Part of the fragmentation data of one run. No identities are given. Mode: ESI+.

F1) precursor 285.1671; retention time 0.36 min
59.062 65.3
88.112 4.4
100.033 4.7
120.979 6.9
134.997 27.5
142.080 33.8
155.026 100.0
173.036 11.4
181.007 17.0
190.838 13.0
201.117 8.9
203.023 13.5
203.061 18.0
223.064 4.7
224.055 10.6
225.040 7.1
225.048 11.8
225.082 9.5
225.113 4.7
229.096 64.4
243.123 6.1
249.145 7.5
250.141 5.0
267.119 28.3
267.170 7.7
267.187 14.2
267.223 20.6
268.129 29.7

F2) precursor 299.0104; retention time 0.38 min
135.003 100.0
186.999 6.5
217.004 7.4
217.081 4.6
217.103 6.6
299.009 67.6

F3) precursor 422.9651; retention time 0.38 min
104.992 19.0
186.995 29.6
258.957 9.6
340.965 3.4
341.014 1.9
362.964 1.5
422.963 100.0

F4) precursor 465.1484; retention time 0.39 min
104.992 5.3
186.995 17.8
301.141 100.0
465.146 18.8

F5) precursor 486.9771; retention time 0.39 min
88.981 3.8
104.994 22.7
172.982 5.3
186.995 45.1
209.052 3.3
254.967 3.6
254.989 4.6
262.970 3.7
262.990 6.5
268.999 81.8
322.922 7.7
322.964 20.4
322.981 10.8
322.998 12.3
323.130 7.7
344.969 6.9
374.991 4.4
404.976 13.8
405.006 6.9
405.102 4.6
418.983 4.7
426.917 3.5
426.978 5.3
427.158 4.7
486.975 100.0

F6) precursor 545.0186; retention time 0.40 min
135.003 26.0
186.997 5.9
217.007 4.3
217.082 5.0
269.001 9.8
299.008 80.5
381.004 3.8
381.082 9.9
433.006 4.5
463.015 34.5
484.982 4.0
545.019 100.0

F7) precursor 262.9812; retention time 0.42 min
104.992 40.0
132.137 9.5
143.015 1.7
180.978 8.1
181.023 1.9
231.098 5.3
244.928 2.2
262.981 100.0

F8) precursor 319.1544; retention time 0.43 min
59.061 10.2
104.991 13.6
117.071 9.6
237.108 13.7
258.953 42.8
258.967 60.7
259.117 100.0
259.146 32.1
259.198 7.1
277.957 44.4

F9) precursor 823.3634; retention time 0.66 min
409.165 27.7
437.191 100.0
823.357 24.7

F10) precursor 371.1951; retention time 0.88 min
59.063 54.2
111.046 3.6
128.958 2.6
129.059 8.7
166.957 2.9
268.976 11.7
311.187 6.0
371.196 100.0

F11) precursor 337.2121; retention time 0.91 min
59.063 100.0
279.090 4.1
337.213 81.8

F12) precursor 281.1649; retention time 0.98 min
122.033 4.4
123.035 4.3
149.022 54.0
150.027 90.5
151.028 100.0
205.084 5.1
206.092 9.3
207.090 19.7
281.169 33.8

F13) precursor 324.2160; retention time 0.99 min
95.089 7.0
104.998 4.9
105.036 16.3
129.060 8.1
149.023 100.0
149.056 11.7
195.063 31.1
205.083 49.0
205.097 11.4
223.113 7.1
230.250 9.7
261.999 15.5
262.975 15.5
263.995 15.5
279.155 70.4
282.137 4.0
289.125 28.4
289.183 40.6
306.199 8.3
306.251 16.7
307.187 37.7
307.221 4.2
307.259 12.5

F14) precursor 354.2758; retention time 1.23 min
88.114 77.1
103.077 6.4
175.132 6.1
271.944 8.2
337.226 7.6
354.276 100.0

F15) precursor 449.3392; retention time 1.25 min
59.062 100.0
137.089 9.6
367.217 10.5

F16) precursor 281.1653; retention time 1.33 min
149.023 52.4
150.027 73.5
151.028 100.0
205.084 5.4
206.088 9.7
207.090 21.4
281.165 33.8

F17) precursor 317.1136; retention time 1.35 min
98.975 6.1
128.958 3.8
196.918 3.5
214.958 5.1
256.964 58.9
282.249 5.1
300.153 2.9
300.261 6.4
317.115 100.0

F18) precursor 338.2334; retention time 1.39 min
59.063 100.0
60.066 15.1
60.084 24.4
88.112 5.4
149.026 6.2
217.941 4.2
277.953 6.4
279.156 6.4
280.096 9.6

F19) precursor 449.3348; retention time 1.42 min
59.063 100.0
88.114 10.5
324.954 90.4
369.312 10.7
388.969 11.0

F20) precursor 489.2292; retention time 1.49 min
59.064 1.7
77.040 0.8
105.070 19.5
119.050 5.2
249.108 2.8
293.098 1.6
295.189 1.6
301.132 0.8
301.146 2.4
369.169 8.5
383.152 0.9
429.253 1.4
444.958 2.9
489.226 100.0

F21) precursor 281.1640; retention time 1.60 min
122.029 4.1
123.036 5.4
149.024 66.8
150.027 82.6
151.028 100.0
206.090 7.7
207.089 18.7
281.165 39.2

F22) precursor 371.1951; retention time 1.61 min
59.063 100.0
122.071 13.6
129.051 31.5
147.062 7.5
165.087 5.9
227.129 27.9
228.132 23.3
241.177 23.9
266.977 5.0
354.385 5.8

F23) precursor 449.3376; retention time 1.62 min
59.061 9.1
59.067 26.0
386.897 23.4
449.344 100.0

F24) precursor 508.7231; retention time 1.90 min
88.109 14.1
121.096 33.1
184.073 20.4
230.246 34.2
367.279 50.4
367.297 43.2
491.274 66.6
491.301 100.0
492.345 83.4

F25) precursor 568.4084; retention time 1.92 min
184.073 10.7
492.342 6.3
510.355 100.0
568.408 17.0

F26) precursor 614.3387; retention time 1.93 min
451.217 20.8
473.264 34.1
532.336 100.0
554.315 14.8
614.338 89.7

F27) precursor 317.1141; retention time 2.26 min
59.063 6.5
88.114 9.5
256.875 5.4
256.927 10.8
256.954 20.9
256.968 21.3
299.181 11.7
300.180 11.7
317.113 100.0

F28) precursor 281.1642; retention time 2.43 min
122.032 5.2
149.023 53.6
150.027 69.2
151.027 100.0
206.089 11.8
207.089 22.4
281.167 31.9

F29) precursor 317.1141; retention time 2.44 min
88.117 3.9
98.980 6.2
197.078 5.9
256.950 15.1
256.967 5.0
257.109 3.4
300.252 10.9
317.117 100.0

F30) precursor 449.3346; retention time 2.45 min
59.063 44.6
88.108 2.0
238.951 3.2
449.335 100.0

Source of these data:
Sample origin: Mus musculus
Run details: run type: standard; material: lipid standards; strain: C57BL/6
Title: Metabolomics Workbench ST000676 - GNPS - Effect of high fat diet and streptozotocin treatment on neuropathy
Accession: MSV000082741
